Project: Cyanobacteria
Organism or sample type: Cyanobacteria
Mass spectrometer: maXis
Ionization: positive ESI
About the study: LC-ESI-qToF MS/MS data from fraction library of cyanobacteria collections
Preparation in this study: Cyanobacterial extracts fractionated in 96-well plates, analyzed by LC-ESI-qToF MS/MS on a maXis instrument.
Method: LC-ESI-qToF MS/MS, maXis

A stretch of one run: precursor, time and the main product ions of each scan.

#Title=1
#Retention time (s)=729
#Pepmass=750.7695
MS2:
#1 productMz = 748.8423 | abundance = 0.12
#2 productMz = 748.6488 | abundance = 0.08
#3 productMz = 747.8468 | abundance = 0.19
#4 productMz = 746.8510 | abundance = 0.11
#5 productMz = 713.3834 | abundance = 0.11
#6 productMz = 712.3824 | abundance = 0.14
#7 productMz = 711.3796 | abundance = 0.54
#8 productMz = 710.3837 | abundance = 0.57
#9 productMz = 709.3799 | abundance = 1.00
#10 productMz = 695.3580 | abundance = 0.09
#11 productMz = 688.5071 | abundance = 0.08
#12 productMz = 686.4189 | abundance = 0.08
#13 productMz = 685.4667 | abundance = 0.08
#14 productMz = 510.7826 | abundance = 0.08
#15 productMz = 495.5161 | abundance = 0.08
#16 productMz = 458.7786 | abundance = 0.08
#17 productMz = 446.8793 | abundance = 0.08
#18 productMz = 438.9584 | abundance = 0.09
#19 productMz = 430.9177 | abundance = 0.08
#20 productMz = 362.9230 | abundance = 0.13
#21 productMz = 358.8168 | abundance = 0.10
#22 productMz = 339.0306 | abundance = 0.11
#23 productMz = 315.0976 | abundance = 0.08
#24 productMz = 228.2664 | abundance = 0.11
#25 productMz = 226.9495 | abundance = 0.15
#26 productMz = 184.8883 | abundance = 0.08
#27 productMz = 158.9570 | abundance = 0.10
#28 productMz = 111.0476 | abundance = 0.08

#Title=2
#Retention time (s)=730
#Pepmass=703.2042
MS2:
#1 productMz = 700.0058 | abundance = 0.04
#2 productMz = 699.4990 | abundance = 0.05
#3 productMz = 683.7181 | abundance = 0.05
#4 productMz = 669.9866 | abundance = 0.04
#5 productMz = 643.9401 | abundance = 0.03
#6 productMz = 639.3887 | abundance = 0.03
#7 productMz = 635.8807 | abundance = 0.04
#8 productMz = 579.8771 | abundance = 0.04
#9 productMz = 568.8943 | abundance = 0.04
#10 productMz = 567.8906 | abundance = 0.04
#11 productMz = 566.8906 | abundance = 0.31
#12 productMz = 498.9005 | abundance = 0.24
#13 productMz = 434.0012 | abundance = 0.03
#14 productMz = 432.9193 | abundance = 0.04
#15 productMz = 431.9185 | abundance = 0.16
#16 productMz = 431.8594 | abundance = 0.03
#17 productMz = 431.0280 | abundance = 0.03
#18 productMz = 430.9145 | abundance = 1.00
#19 productMz = 371.1674 | abundance = 0.04
#20 productMz = 362.9256 | abundance = 0.37
#21 productMz = 345.1696 | abundance = 0.04
#22 productMz = 328.1617 | abundance = 0.04
#23 productMz = 294.9395 | abundance = 0.05
#24 productMz = 257.0615 | abundance = 0.03
#25 productMz = 226.9500 | abundance = 0.53
#26 productMz = 160.9664 | abundance = 0.03
#27 productMz = 159.9644 | abundance = 0.04
#28 productMz = 158.9644 | abundance = 0.21

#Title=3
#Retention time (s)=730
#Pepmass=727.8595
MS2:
#1 productMz = 725.6613 | abundance = 0.15
#2 productMz = 724.4751 | abundance = 0.12
#3 productMz = 717.7415 | abundance = 0.12
#4 productMz = 699.0211 | abundance = 0.11
#5 productMz = 691.9057 | abundance = 0.14
#6 productMz = 688.4675 | abundance = 0.13
#7 productMz = 687.4581 | abundance = 0.15
#8 productMz = 686.4407 | abundance = 0.49
#9 productMz = 685.4343 | abundance = 1.00
#10 productMz = 664.9109 | abundance = 0.14
#11 productMz = 663.9928 | abundance = 0.12
#12 productMz = 658.6304 | abundance = 0.12
#13 productMz = 650.4346 | abundance = 0.13
#14 productMz = 592.8055 | abundance = 0.13
#15 productMz = 592.1506 | abundance = 0.11
#16 productMz = 588.4663 | abundance = 0.11
#17 productMz = 571.8792 | abundance = 0.11
#18 productMz = 557.7215 | abundance = 0.11
#19 productMz = 532.2908 | abundance = 0.13
#20 productMz = 495.5698 | abundance = 0.12
#21 productMz = 466.4267 | abundance = 0.12
#22 productMz = 431.1147 | abundance = 0.10
#23 productMz = 430.9169 | abundance = 0.11
#24 productMz = 388.8576 | abundance = 0.21
#25 productMz = 294.9284 | abundance = 0.12
#26 productMz = 268.9649 | abundance = 0.14
#27 productMz = 235.1265 | abundance = 0.10
#28 productMz = 226.9506 | abundance = 0.35

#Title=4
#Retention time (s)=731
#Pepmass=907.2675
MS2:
#1 productMz = 904.5508 | abundance = 0.08
#2 productMz = 903.5676 | abundance = 0.06
#3 productMz = 839.8705 | abundance = 0.07
#4 productMz = 838.8478 | abundance = 0.06
#5 productMz = 837.5598 | abundance = 0.06
#6 productMz = 771.8465 | abundance = 0.06
#7 productMz = 770.8547 | abundance = 0.24
#8 productMz = 770.2916 | abundance = 0.06
#9 productMz = 702.8578 | abundance = 0.18
#10 productMz = 634.8793 | abundance = 0.30
#11 productMz = 581.2477 | abundance = 0.07
#12 productMz = 567.8839 | abundance = 0.06
#13 productMz = 566.8987 | abundance = 0.16
#14 productMz = 537.2460 | abundance = 0.06
#15 productMz = 498.9205 | abundance = 0.13
#16 productMz = 430.9108 | abundance = 0.23
#17 productMz = 397.4460 | abundance = 0.06
#18 productMz = 397.4182 | abundance = 0.06
#19 productMz = 396.4232 | abundance = 0.06
#20 productMz = 363.9383 | abundance = 0.07
#21 productMz = 362.9272 | abundance = 0.20
#22 productMz = 301.2118 | abundance = 0.07
#23 productMz = 294.9343 | abundance = 0.08
#24 productMz = 265.9189 | abundance = 0.07
#25 productMz = 226.9507 | abundance = 1.00
#26 productMz = 221.1351 | abundance = 0.07
#27 productMz = 205.1064 | abundance = 0.06
#28 productMz = 158.9614 | abundance = 0.28

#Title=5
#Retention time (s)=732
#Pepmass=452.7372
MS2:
#1 productMz = 451.2021 | abundance = 0.14
#2 productMz = 450.7820 | abundance = 0.10
#3 productMz = 450.3756 | abundance = 1.00
#4 productMz = 449.3646 | abundance = 0.30
#5 productMz = 388.9828 | abundance = 0.18
#6 productMz = 385.1828 | abundance = 0.15
#7 productMz = 373.2362 | abundance = 0.16
#8 productMz = 371.1473 | abundance = 0.19
#9 productMz = 322.6765 | abundance = 0.17
#10 productMz = 310.3510 | abundance = 0.19
#11 productMz = 301.9917 | abundance = 0.15
#12 productMz = 286.3088 | abundance = 0.14
#13 productMz = 261.0358 | abundance = 0.17
#14 productMz = 256.2969 | abundance = 0.14
#15 productMz = 256.2675 | abundance = 0.22
#16 productMz = 193.8634 | abundance = 0.18

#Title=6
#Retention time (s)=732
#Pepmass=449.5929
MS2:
#1 productMz = 447.2776 | abundance = 0.42
#2 productMz = 447.1417 | abundance = 0.80
#3 productMz = 401.0162 | abundance = 0.66
#4 productMz = 361.2671 | abundance = 0.75
#5 productMz = 313.1791 | abundance = 0.66
#6 productMz = 308.9644 | abundance = 0.87
#7 productMz = 291.0621 | abundance = 0.58
#8 productMz = 261.0162 | abundance = 0.62
#9 productMz = 243.9394 | abundance = 0.56
#10 productMz = 242.9406 | abundance = 0.66
#11 productMz = 230.9861 | abundance = 0.59
#12 productMz = 226.9482 | abundance = 1.00
#13 productMz = 159.9706 | abundance = 0.91
#14 productMz = 158.9631 | abundance = 0.64

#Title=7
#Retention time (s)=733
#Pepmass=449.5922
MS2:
#1 productMz = 447.3758 | abundance = 0.91
#2 productMz = 447.3313 | abundance = 0.31
#3 productMz = 447.2826 | abundance = 0.37
#4 productMz = 446.4269 | abundance = 0.31
#5 productMz = 433.2904 | abundance = 0.31
#6 productMz = 379.9318 | abundance = 0.29
#7 productMz = 362.9143 | abundance = 0.29
#8 productMz = 356.0633 | abundance = 0.35
#9 productMz = 308.3283 | abundance = 0.28
#10 productMz = 286.3494 | abundance = 0.35
#11 productMz = 259.0234 | abundance = 0.64
#12 productMz = 243.9449 | abundance = 0.56
#13 productMz = 242.9230 | abundance = 0.55
#14 productMz = 228.9434 | abundance = 0.33
#15 productMz = 228.2635 | abundance = 0.36
#16 productMz = 227.9600 | abundance = 0.28
#17 productMz = 226.9528 | abundance = 1.00
#18 productMz = 216.9242 | abundance = 0.33
#19 productMz = 189.0045 | abundance = 0.34
#20 productMz = 175.9558 | abundance = 0.38
#21 productMz = 158.9620 | abundance = 0.35
#22 productMz = 145.9691 | abundance = 0.36
#23 productMz = 123.0603 | abundance = 0.28
#24 productMz = 107.9648 | abundance = 0.58

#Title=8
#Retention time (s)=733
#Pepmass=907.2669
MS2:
#1 productMz = 904.5759 | abundance = 0.09
#2 productMz = 903.5639 | abundance = 0.10
#3 productMz = 771.8715 | abundance = 0.08
#4 productMz = 770.8561 | abundance = 0.18
#5 productMz = 723.8578 | abundance = 0.07
#6 productMz = 702.8712 | abundance = 0.09
#7 productMz = 635.8713 | abundance = 0.09
#8 productMz = 634.8785 | abundance = 0.32
#9 productMz = 631.2437 | abundance = 0.07
#10 productMz = 576.3079 | abundance = 0.06
#11 productMz = 566.8883 | abundance = 0.17
#12 productMz = 547.0170 | abundance = 0.08
#13 productMz = 498.8994 | abundance = 0.10
#14 productMz = 440.8780 | abundance = 0.08
#15 productMz = 431.9164 | abundance = 0.09
#16 productMz = 430.9140 | abundance = 0.21
#17 productMz = 407.8067 | abundance = 0.06
#18 productMz = 406.9553 | abundance = 0.07
#19 productMz = 363.9385 | abundance = 0.06
#20 productMz = 362.9245 | abundance = 0.50
#21 productMz = 313.3026 | abundance = 0.07
#22 productMz = 311.2994 | abundance = 0.08
#23 productMz = 309.1360 | abundance = 0.06
#24 productMz = 294.9351 | abundance = 0.09
#25 productMz = 227.9573 | abundance = 0.07
#26 productMz = 226.9504 | abundance = 1.00
#27 productMz = 159.9607 | abundance = 0.08
#28 productMz = 158.9615 | abundance = 0.17

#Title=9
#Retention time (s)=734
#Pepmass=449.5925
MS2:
#1 productMz = 447.3760 | abundance = 0.30
#2 productMz = 446.7912 | abundance = 0.32
#3 productMz = 407.3434 | abundance = 0.29
#4 productMz = 385.1859 | abundance = 0.45
#5 productMz = 381.4135 | abundance = 0.29
#6 productMz = 371.1852 | abundance = 0.33
#7 productMz = 369.0071 | abundance = 0.32
#8 productMz = 298.3092 | abundance = 0.27
#9 productMz = 290.2471 | abundance = 0.40
#10 productMz = 269.0911 | abundance = 0.27
#11 productMz = 264.9294 | abundance = 0.34
#12 productMz = 261.0205 | abundance = 0.55
#13 productMz = 259.0315 | abundance = 0.30
#14 productMz = 244.9467 | abundance = 0.34
#15 productMz = 243.9395 | abundance = 0.83
#16 productMz = 242.9216 | abundance = 0.71
#17 productMz = 238.9087 | abundance = 0.32
#18 productMz = 236.9689 | abundance = 0.29
#19 productMz = 227.9501 | abundance = 0.54
#20 productMz = 226.9524 | abundance = 1.00
#21 productMz = 205.0830 | abundance = 0.32
#22 productMz = 198.7891 | abundance = 0.29
#23 productMz = 190.9786 | abundance = 0.29
#24 productMz = 188.9934 | abundance = 0.27
#25 productMz = 177.0481 | abundance = 0.30
#26 productMz = 158.9613 | abundance = 0.27
#27 productMz = 135.0504 | abundance = 0.29
#28 productMz = 106.9530 | abundance = 0.29

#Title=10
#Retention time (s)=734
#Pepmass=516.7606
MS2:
#1 productMz = 514.5477 | abundance = 0.57
#2 productMz = 514.5353 | abundance = 0.25
#3 productMz = 514.2515 | abundance = 0.24
#4 productMz = 513.4847 | abundance = 0.26
#5 productMz = 485.2965 | abundance = 0.29
#6 productMz = 475.9094 | abundance = 0.24
#7 productMz = 470.3479 | abundance = 0.22
#8 productMz = 457.0103 | abundance = 0.23
#9 productMz = 449.3604 | abundance = 0.27
#10 productMz = 448.0959 | abundance = 0.23
#11 productMz = 447.9106 | abundance = 0.22
#12 productMz = 362.9170 | abundance = 0.21
#13 productMz = 242.9208 | abundance = 0.20
#14 productMz = 226.9487 | abundance = 1.00
#15 productMz = 196.0995 | abundance = 0.33
#16 productMz = 185.0339 | abundance = 0.23
#17 productMz = 179.1352 | abundance = 0.27
#18 productMz = 158.9630 | abundance = 0.25
#19 productMz = 107.9699 | abundance = 0.24

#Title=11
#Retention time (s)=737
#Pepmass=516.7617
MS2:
#1 productMz = 515.0430 | abundance = 0.29
#2 productMz = 514.8262 | abundance = 0.38
#3 productMz = 514.5361 | abundance = 0.86
#4 productMz = 514.1086 | abundance = 0.31
#5 productMz = 513.2203 | abundance = 0.41
#6 productMz = 484.7853 | abundance = 0.27
#7 productMz = 475.4725 | abundance = 0.33
#8 productMz = 472.7993 | abundance = 0.37
#9 productMz = 451.0675 | abundance = 0.33
#10 productMz = 449.2058 | abundance = 0.28
#11 productMz = 447.8974 | abundance = 0.31
#12 productMz = 420.8395 | abundance = 0.27
#13 productMz = 406.9511 | abundance = 0.36
#14 productMz = 379.9135 | abundance = 0.34
#15 productMz = 362.9254 | abundance = 0.26
#16 productMz = 354.9039 | abundance = 0.29
#17 productMz = 336.9748 | abundance = 0.42
#18 productMz = 324.8964 | abundance = 0.31
#19 productMz = 311.9263 | abundance = 0.46
#20 productMz = 311.1367 | abundance = 0.27
#21 productMz = 264.9367 | abundance = 0.36
#22 productMz = 243.9390 | abundance = 0.89
#23 productMz = 242.9320 | abundance = 0.39
#24 productMz = 227.9479 | abundance = 0.35
#25 productMz = 226.9536 | abundance = 1.00
#26 productMz = 215.1168 | abundance = 0.37
#27 productMz = 197.9714 | abundance = 0.27
#28 productMz = 184.8910 | abundance = 0.31

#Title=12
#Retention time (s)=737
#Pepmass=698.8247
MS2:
#1 productMz = 697.1647 | abundance = 0.07
#2 productMz = 696.6498 | abundance = 0.09
#3 productMz = 696.5007 | abundance = 0.10
#4 productMz = 695.5007 | abundance = 0.07
#5 productMz = 695.4158 | abundance = 0.09
#6 productMz = 695.0071 | abundance = 0.07
#7 productMz = 652.3943 | abundance = 0.06
#8 productMz = 641.4124 | abundance = 0.07
#9 productMz = 635.8812 | abundance = 0.10
#10 productMz = 634.8730 | abundance = 0.07
#11 productMz = 566.8877 | abundance = 0.63
#12 productMz = 565.0378 | abundance = 0.06
#13 productMz = 564.4420 | abundance = 0.07
#14 productMz = 560.5534 | abundance = 0.06
#15 productMz = 526.8644 | abundance = 0.08
#16 productMz = 499.9029 | abundance = 0.06
#17 productMz = 498.9039 | abundance = 0.16
#18 productMz = 440.1512 | abundance = 0.07
#19 productMz = 431.9186 | abundance = 0.09
#20 productMz = 430.9113 | abundance = 0.54
#21 productMz = 420.8681 | abundance = 0.06
#22 productMz = 362.9273 | abundance = 0.24
#23 productMz = 311.2897 | abundance = 0.07
#24 productMz = 295.7759 | abundance = 0.09
#25 productMz = 227.9659 | abundance = 0.06
#26 productMz = 226.9503 | abundance = 1.00
#27 productMz = 218.9185 | abundance = 0.06
#28 productMz = 158.9636 | abundance = 0.37

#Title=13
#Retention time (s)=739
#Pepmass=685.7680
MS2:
#1 productMz = 683.4362 | abundance = 1.00
#2 productMz = 683.1816 | abundance = 0.28
#3 productMz = 682.5421 | abundance = 0.28
#4 productMz = 682.4744 | abundance = 0.49
#5 productMz = 652.3789 | abundance = 0.31
#6 productMz = 634.8740 | abundance = 0.50
#7 productMz = 619.4755 | abundance = 0.29
#8 productMz = 587.5682 | abundance = 0.36
#9 productMz = 573.3832 | abundance = 0.28
#10 productMz = 553.3500 | abundance = 0.28
#11 productMz = 492.5441 | abundance = 0.25
#12 productMz = 482.9250 | abundance = 0.26
#13 productMz = 430.9126 | abundance = 0.36
#14 productMz = 401.9371 | abundance = 0.28
#15 productMz = 380.2496 | abundance = 0.33
#16 productMz = 362.9243 | abundance = 0.36
#17 productMz = 312.9221 | abundance = 0.26
#18 productMz = 292.8777 | abundance = 0.26
#19 productMz = 265.9596 | abundance = 0.26
#20 productMz = 263.1305 | abundance = 0.52
#21 productMz = 261.1062 | abundance = 0.25
#22 productMz = 243.1756 | abundance = 0.28
#23 productMz = 226.9510 | abundance = 0.87
#24 productMz = 199.2444 | abundance = 0.28
#25 productMz = 193.0857 | abundance = 0.26
#26 productMz = 158.9641 | abundance = 0.26
#27 productMz = 136.1096 | abundance = 0.25
#28 productMz = 107.9640 | abundance = 0.26

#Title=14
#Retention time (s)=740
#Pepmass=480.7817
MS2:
#1 productMz = 479.2298 | abundance = 0.62
#2 productMz = 479.1237 | abundance = 0.47
#3 productMz = 478.8145 | abundance = 0.57
#4 productMz = 478.5491 | abundance = 0.65
#5 productMz = 478.4793 | abundance = 0.52
#6 productMz = 466.5549 | abundance = 0.48
#7 productMz = 441.3017 | abundance = 0.43
#8 productMz = 438.4660 | abundance = 0.72
#9 productMz = 430.9204 | abundance = 0.48
#10 productMz = 401.3826 | abundance = 0.52
#11 productMz = 397.1642 | abundance = 0.51
#12 productMz = 396.0071 | abundance = 0.44
#13 productMz = 345.1321 | abundance = 0.56
#14 productMz = 343.1352 | abundance = 0.44
#15 productMz = 281.3141 | abundance = 0.52
#16 productMz = 256.2571 | abundance = 0.91
#17 productMz = 254.2772 | abundance = 1.00
#18 productMz = 235.1017 | abundance = 0.49
#19 productMz = 226.9484 | abundance = 0.51
#20 productMz = 209.0807 | abundance = 0.73
#21 productMz = 200.9585 | abundance = 0.51

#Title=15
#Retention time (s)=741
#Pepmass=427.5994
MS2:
#1 productMz = 425.2865 | abundance = 0.15
#2 productMz = 410.3886 | abundance = 0.09
#3 productMz = 409.3844 | abundance = 0.18
#4 productMz = 332.3055 | abundance = 0.12
#5 productMz = 331.2987 | abundance = 0.10
#6 productMz = 329.2828 | abundance = 0.10
#7 productMz = 317.2784 | abundance = 0.10
#8 productMz = 308.7020 | abundance = 0.09
#9 productMz = 285.2491 | abundance = 0.09
#10 productMz = 275.2300 | abundance = 0.10
#11 productMz = 259.2382 | abundance = 0.13
#12 productMz = 245.1871 | abundance = 0.09
#13 productMz = 227.1868 | abundance = 0.09
#14 productMz = 226.9501 | abundance = 1.00
#15 productMz = 205.2032 | abundance = 0.10
#16 productMz = 204.1840 | abundance = 0.10
#17 productMz = 193.1669 | abundance = 0.12
#18 productMz = 177.1640 | abundance = 0.16
#19 productMz = 163.1480 | abundance = 0.20
#20 productMz = 161.1328 | abundance = 0.11
#21 productMz = 158.9622 | abundance = 0.49
#22 productMz = 153.1222 | abundance = 0.10
#23 productMz = 137.1305 | abundance = 0.18
#24 productMz = 135.1138 | abundance = 0.09
#25 productMz = 133.1024 | abundance = 0.10
#26 productMz = 122.1085 | abundance = 0.09
#27 productMz = 107.0870 | abundance = 0.11
#28 productMz = 82.0119 | abundance = 0.11

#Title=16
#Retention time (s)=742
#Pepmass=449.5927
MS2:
#1 productMz = 448.0497 | abundance = 0.36
#2 productMz = 447.7663 | abundance = 0.47
#3 productMz = 447.3827 | abundance = 0.44
#4 productMz = 447.2738 | abundance = 0.72
#5 productMz = 446.3046 | abundance = 0.34
#6 productMz = 414.1433 | abundance = 0.38
#7 productMz = 412.3070 | abundance = 0.33
#8 productMz = 406.9630 | abundance = 0.34
#9 productMz = 370.8092 | abundance = 0.34
#10 productMz = 356.6714 | abundance = 0.33
#11 productMz = 354.1989 | abundance = 0.34
#12 productMz = 351.8068 | abundance = 0.34
#13 productMz = 349.2029 | abundance = 0.37
#14 productMz = 348.9761 | abundance = 0.43
#15 productMz = 322.9659 | abundance = 0.34
#16 productMz = 305.1499 | abundance = 0.48
#17 productMz = 294.9345 | abundance = 0.36
#18 productMz = 285.8846 | abundance = 0.37
#19 productMz = 259.0255 | abundance = 0.38
#20 productMz = 256.2578 | abundance = 0.36
#21 productMz = 245.9324 | abundance = 0.32
#22 productMz = 243.9408 | abundance = 0.66
#23 productMz = 242.9264 | abundance = 0.39
#24 productMz = 239.1493 | abundance = 0.32
#25 productMz = 226.9524 | abundance = 1.00
#26 productMz = 218.9184 | abundance = 0.36
#27 productMz = 171.0193 | abundance = 0.37
#28 productMz = 158.9614 | abundance = 0.56

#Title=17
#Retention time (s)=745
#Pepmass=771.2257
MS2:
#1 productMz = 702.8570 | abundance = 0.07
#2 productMz = 636.8801 | abundance = 0.07
#3 productMz = 635.8696 | abundance = 0.06
#4 productMz = 634.8750 | abundance = 0.24
#5 productMz = 634.0812 | abundance = 0.06
#6 productMz = 600.2730 | abundance = 0.06
#7 productMz = 567.8961 | abundance = 0.07
#8 productMz = 566.8914 | abundance = 0.14
#9 productMz = 498.9019 | abundance = 0.51
#10 productMz = 430.9165 | abundance = 0.35
#11 productMz = 362.9259 | abundance = 0.32
#12 productMz = 349.8988 | abundance = 0.07
#13 productMz = 344.2347 | abundance = 0.07
#14 productMz = 299.9862 | abundance = 0.05
#15 productMz = 294.9404 | abundance = 0.08
#16 productMz = 294.8732 | abundance = 0.06
#17 productMz = 275.9636 | abundance = 0.05
#18 productMz = 227.9540 | abundance = 0.06
#19 productMz = 226.9863 | abundance = 0.06
#20 productMz = 226.9510 | abundance = 1.00
#21 productMz = 226.8437 | abundance = 0.05
#22 productMz = 216.9162 | abundance = 0.06
#23 productMz = 158.9621 | abundance = 0.45
#24 productMz = 156.9849 | abundance = 0.06
#25 productMz = 138.9776 | abundance = 0.06
#26 productMz = 109.0730 | abundance = 0.06
#27 productMz = 108.0778 | abundance = 0.07
#28 productMz = 90.9766 | abundance = 0.07

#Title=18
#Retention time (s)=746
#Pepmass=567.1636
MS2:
#1 productMz = 565.6008 | abundance = 0.13
#2 productMz = 565.3744 | abundance = 0.06
#3 productMz = 533.3429 | abundance = 0.11
#4 productMz = 530.5189 | abundance = 0.09
#5 productMz = 520.5772 | abundance = 0.12
#6 productMz = 498.9067 | abundance = 0.08
#7 productMz = 467.3513 | abundance = 0.08
#8 productMz = 432.9181 | abundance = 0.13
#9 productMz = 430.9131 | abundance = 0.61
#10 productMz = 423.1945 | abundance = 0.07
#11 productMz = 409.8670 | abundance = 0.07
#12 productMz = 370.4013 | abundance = 0.06
#13 productMz = 363.9316 | abundance = 0.15
#14 productMz = 362.9256 | abundance = 0.83
#15 productMz = 310.3099 | abundance = 0.11
#16 productMz = 297.0883 | abundance = 0.08
#17 productMz = 294.9380 | abundance = 0.31
#18 productMz = 283.3173 | abundance = 0.07
#19 productMz = 281.2980 | abundance = 0.08
#20 productMz = 257.2594 | abundance = 0.06
#21 productMz = 256.2583 | abundance = 0.07
#22 productMz = 254.2936 | abundance = 0.06
#23 productMz = 245.0879 | abundance = 0.10
#24 productMz = 228.9707 | abundance = 0.07
#25 productMz = 227.0208 | abundance = 0.11
#26 productMz = 226.9505 | abundance = 1.00
#27 productMz = 160.9614 | abundance = 0.07
#28 productMz = 158.9629 | abundance = 0.61

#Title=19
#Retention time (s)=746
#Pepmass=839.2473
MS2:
#1 productMz = 837.6810 | abundance = 0.11
#2 productMz = 796.7982 | abundance = 0.04
#3 productMz = 770.8423 | abundance = 0.12
#4 productMz = 769.8787 | abundance = 0.04
#5 productMz = 704.6070 | abundance = 0.04
#6 productMz = 702.9652 | abundance = 0.05
#7 productMz = 702.8660 | abundance = 0.28
#8 productMz = 634.8754 | abundance = 0.21
#9 productMz = 575.1006 | abundance = 0.04
#10 productMz = 566.8871 | abundance = 0.21
#11 productMz = 498.8973 | abundance = 0.09
#12 productMz = 430.9151 | abundance = 0.25
#13 productMz = 362.9237 | abundance = 0.18
#14 productMz = 329.2907 | abundance = 0.04
#15 productMz = 326.2396 | abundance = 0.04
#16 productMz = 301.6811 | abundance = 0.07
#17 productMz = 294.9355 | abundance = 0.06
#18 productMz = 270.9756 | abundance = 0.04
#19 productMz = 227.9510 | abundance = 0.09
#20 productMz = 226.9518 | abundance = 1.00
#21 productMz = 214.9887 | abundance = 0.05
#22 productMz = 179.0615 | abundance = 0.04
#23 productMz = 178.0803 | abundance = 0.04
#24 productMz = 175.1231 | abundance = 0.08
#25 productMz = 173.0774 | abundance = 0.08
#26 productMz = 158.9632 | abundance = 0.20
#27 productMz = 90.9826 | abundance = 0.04
#28 productMz = 84.0500 | abundance = 0.04

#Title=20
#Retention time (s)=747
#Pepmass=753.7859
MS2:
#1 productMz = 751.5109 | abundance = 0.07
#2 productMz = 712.3821 | abundance = 0.17
#3 productMz = 711.3826 | abundance = 0.27
#4 productMz = 710.3809 | abundance = 0.42
#5 productMz = 709.3820 | abundance = 0.34
#6 productMz = 695.3522 | abundance = 0.08
#7 productMz = 693.3448 | abundance = 0.10
#8 productMz = 687.4400 | abundance = 0.17
#9 productMz = 686.4401 | abundance = 0.62
#10 productMz = 685.5187 | abundance = 0.08
#11 productMz = 685.4357 | abundance = 1.00
#12 productMz = 494.5694 | abundance = 0.06
#13 productMz = 481.9031 | abundance = 0.08
#14 productMz = 477.9625 | abundance = 0.06
#15 productMz = 447.9110 | abundance = 0.07
#16 productMz = 430.9033 | abundance = 0.07
#17 productMz = 424.2718 | abundance = 0.07
#18 productMz = 419.2635 | abundance = 0.10
#19 productMz = 379.9199 | abundance = 0.07
#20 productMz = 362.9298 | abundance = 0.08
#21 productMz = 231.1981 | abundance = 0.09
#22 productMz = 226.9498 | abundance = 0.13
#23 productMz = 214.1609 | abundance = 0.07
#24 productMz = 150.1261 | abundance = 0.08
#25 productMz = 146.1138 | abundance = 0.07
#26 productMz = 145.9620 | abundance = 0.06
#27 productMz = 134.9978 | abundance = 0.07
#28 productMz = 94.0647 | abundance = 0.12

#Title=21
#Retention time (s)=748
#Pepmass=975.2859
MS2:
#1 productMz = 972.9370 | abundance = 0.08
#2 productMz = 877.8528 | abundance = 0.09
#3 productMz = 838.8405 | abundance = 0.36
#4 productMz = 770.8517 | abundance = 0.15
#5 productMz = 703.8612 | abundance = 0.10
#6 productMz = 702.8591 | abundance = 0.26
#7 productMz = 685.4290 | abundance = 0.11
#8 productMz = 634.8707 | abundance = 0.17
#9 productMz = 568.5572 | abundance = 0.08
#10 productMz = 566.8945 | abundance = 0.20
#11 productMz = 547.0397 | abundance = 0.08
#12 productMz = 536.9460 | abundance = 0.08
#13 productMz = 514.8757 | abundance = 0.10
#14 productMz = 498.8962 | abundance = 0.14
#15 productMz = 467.5414 | abundance = 0.10
#16 productMz = 466.5316 | abundance = 0.10
#17 productMz = 430.9134 | abundance = 0.24
#18 productMz = 430.7342 | abundance = 0.08
#19 productMz = 380.9055 | abundance = 0.07
#20 productMz = 363.9230 | abundance = 0.10
#21 productMz = 362.9264 | abundance = 0.26
#22 productMz = 309.1672 | abundance = 0.12
#23 productMz = 309.1258 | abundance = 0.10
#24 productMz = 296.9987 | abundance = 0.08
#25 productMz = 227.9509 | abundance = 0.10
#26 productMz = 226.9496 | abundance = 1.00
#27 productMz = 175.9542 | abundance = 0.08
#28 productMz = 158.9627 | abundance = 0.18

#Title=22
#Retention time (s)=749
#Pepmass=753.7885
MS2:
#1 productMz = 750.5072 | abundance = 0.04
#2 productMz = 727.4606 | abundance = 0.04
#3 productMz = 712.3871 | abundance = 0.14
#4 productMz = 711.3845 | abundance = 0.22
#5 productMz = 710.3843 | abundance = 0.21
#6 productMz = 709.3813 | abundance = 0.33
#7 productMz = 695.3494 | abundance = 0.06
#8 productMz = 693.3691 | abundance = 0.05
#9 productMz = 689.1281 | abundance = 0.04
#10 productMz = 688.4508 | abundance = 0.05
#11 productMz = 687.4466 | abundance = 0.21
#12 productMz = 686.5684 | abundance = 0.04
#13 productMz = 686.4351 | abundance = 0.25
#14 productMz = 685.5444 | abundance = 0.05
#15 productMz = 685.4333 | abundance = 1.00
#16 productMz = 669.9886 | abundance = 0.04
#17 productMz = 566.9071 | abundance = 0.06
#18 productMz = 454.3397 | abundance = 0.05
#19 productMz = 449.9099 | abundance = 0.05
#20 productMz = 424.8412 | abundance = 0.04
#21 productMz = 399.4714 | abundance = 0.04
#22 productMz = 370.9637 | abundance = 0.04
#23 productMz = 362.9259 | abundance = 0.04
#24 productMz = 227.9537 | abundance = 0.05
#25 productMz = 226.9507 | abundance = 0.09
#26 productMz = 167.9214 | abundance = 0.04
#27 productMz = 158.9621 | abundance = 0.05
#28 productMz = 95.0650 | abundance = 0.05

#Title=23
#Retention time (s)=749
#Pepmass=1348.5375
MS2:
#1 productMz = 1278.7078 | abundance = 0.02
#2 productMz = 1266.1952 | abundance = 0.03
#3 productMz = 1178.7856 | abundance = 0.03
#4 productMz = 1019.8257 | abundance = 0.02
#5 productMz = 727.4589 | abundance = 0.02
#6 productMz = 690.4555 | abundance = 0.02
#7 productMz = 688.4338 | abundance = 0.04
#8 productMz = 687.4454 | abundance = 0.09
#9 productMz = 686.5897 | abundance = 0.02
#10 productMz = 686.4402 | abundance = 0.54
#11 productMz = 685.4359 | abundance = 1.00
#12 productMz = 683.6077 | abundance = 0.02
#13 productMz = 680.5106 | abundance = 0.03
#14 productMz = 634.8612 | abundance = 0.03
#15 productMz = 629.2597 | abundance = 0.02
#16 productMz = 611.7046 | abundance = 0.03
#17 productMz = 527.2156 | abundance = 0.02
#18 productMz = 513.3261 | abundance = 0.02
#19 productMz = 500.9119 | abundance = 0.02
#20 productMz = 431.9159 | abundance = 0.02
#21 productMz = 430.9164 | abundance = 0.07
#22 productMz = 364.9789 | abundance = 0.02
#23 productMz = 362.9330 | abundance = 0.02
#24 productMz = 311.9301 | abundance = 0.02
#25 productMz = 296.9917 | abundance = 0.02
#26 productMz = 226.9474 | abundance = 0.06
#27 productMz = 158.9630 | abundance = 0.03
#28 productMz = 107.9722 | abundance = 0.03

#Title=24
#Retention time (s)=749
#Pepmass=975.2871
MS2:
#1 productMz = 973.6756 | abundance = 0.10
#2 productMz = 907.3856 | abundance = 0.09
#3 productMz = 906.8082 | abundance = 0.15
#4 productMz = 838.8369 | abundance = 0.40
#5 productMz = 771.8547 | abundance = 0.15
#6 productMz = 770.8412 | abundance = 0.22
#7 productMz = 749.8411 | abundance = 0.10
#8 productMz = 744.8585 | abundance = 0.09
#9 productMz = 702.8599 | abundance = 0.40
#10 productMz = 702.7843 | abundance = 0.11
#11 productMz = 685.4394 | abundance = 0.14
#12 productMz = 659.4261 | abundance = 0.12
#13 productMz = 641.9310 | abundance = 0.11
#14 productMz = 566.8865 | abundance = 0.11
#15 productMz = 533.2314 | abundance = 0.09
#16 productMz = 498.8998 | abundance = 0.13
#17 productMz = 430.9084 | abundance = 0.33
#18 productMz = 378.8926 | abundance = 0.10
#19 productMz = 364.9256 | abundance = 0.17
#20 productMz = 362.9287 | abundance = 0.56
#21 productMz = 316.3207 | abundance = 0.17
#22 productMz = 315.1051 | abundance = 0.17
#23 productMz = 312.2289 | abundance = 0.13
#24 productMz = 311.2567 | abundance = 0.10
#25 productMz = 294.9412 | abundance = 0.11
#26 productMz = 227.9507 | abundance = 0.11
#27 productMz = 226.9498 | abundance = 1.00
#28 productMz = 158.9641 | abundance = 0.09

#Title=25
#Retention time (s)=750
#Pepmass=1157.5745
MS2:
#1 productMz = 1089.7834 | abundance = 0.02
#2 productMz = 1088.5095 | abundance = 0.02
#3 productMz = 1087.7153 | abundance = 0.02
#4 productMz = 1058.2687 | abundance = 0.03
#5 productMz = 1037.8170 | abundance = 0.03
#6 productMz = 1026.2727 | abundance = 0.02
#7 productMz = 854.9761 | abundance = 0.03
#8 productMz = 641.2909 | abundance = 0.02
#9 productMz = 616.9371 | abundance = 0.02
#10 productMz = 556.8729 | abundance = 0.02
#11 productMz = 507.1435 | abundance = 0.03
#12 productMz = 498.9021 | abundance = 0.12
#13 productMz = 497.5764 | abundance = 0.02
#14 productMz = 496.5758 | abundance = 0.07
#15 productMz = 495.5688 | abundance = 0.31
#16 productMz = 494.5661 | abundance = 1.00
#17 productMz = 466.0822 | abundance = 0.03
#18 productMz = 447.9159 | abundance = 0.02
#19 productMz = 430.9094 | abundance = 0.06
#20 productMz = 401.7334 | abundance = 0.03
#21 productMz = 400.8924 | abundance = 0.02
#22 productMz = 379.1095 | abundance = 0.02
#23 productMz = 362.9250 | abundance = 0.04
#24 productMz = 336.9234 | abundance = 0.02
#25 productMz = 294.9446 | abundance = 0.05
#26 productMz = 242.9197 | abundance = 0.02
#27 productMz = 226.9499 | abundance = 0.17
#28 productMz = 158.9664 | abundance = 0.02

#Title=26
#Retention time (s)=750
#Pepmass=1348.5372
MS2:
#1 productMz = 1331.0701 | abundance = 0.03
#2 productMz = 1294.1971 | abundance = 0.02
#3 productMz = 1289.4413 | abundance = 0.03
#4 productMz = 1091.4476 | abundance = 0.02
#5 productMz = 947.7376 | abundance = 0.03
#6 productMz = 896.7609 | abundance = 0.02
#7 productMz = 828.8018 | abundance = 0.02
#8 productMz = 805.3465 | abundance = 0.02
#9 productMz = 689.4489 | abundance = 0.02
#10 productMz = 688.4566 | abundance = 0.03
#11 productMz = 687.4423 | abundance = 0.15
#12 productMz = 687.1823 | abundance = 0.02
#13 productMz = 686.4400 | abundance = 0.63
#14 productMz = 685.4344 | abundance = 1.00
#15 productMz = 682.9503 | abundance = 0.02
#16 productMz = 679.4791 | abundance = 0.02
#17 productMz = 636.8905 | abundance = 0.03
#18 productMz = 634.8760 | abundance = 0.03
#19 productMz = 498.8979 | abundance = 0.02
#20 productMz = 445.0912 | abundance = 0.02
#21 productMz = 444.1094 | abundance = 0.03
#22 productMz = 431.9129 | abundance = 0.02
#23 productMz = 430.9138 | abundance = 0.03
#24 productMz = 367.2829 | abundance = 0.02
#25 productMz = 362.9285 | abundance = 0.03
#26 productMz = 349.9809 | abundance = 0.02
#27 productMz = 226.9494 | abundance = 0.06
#28 productMz = 158.9632 | abundance = 0.03
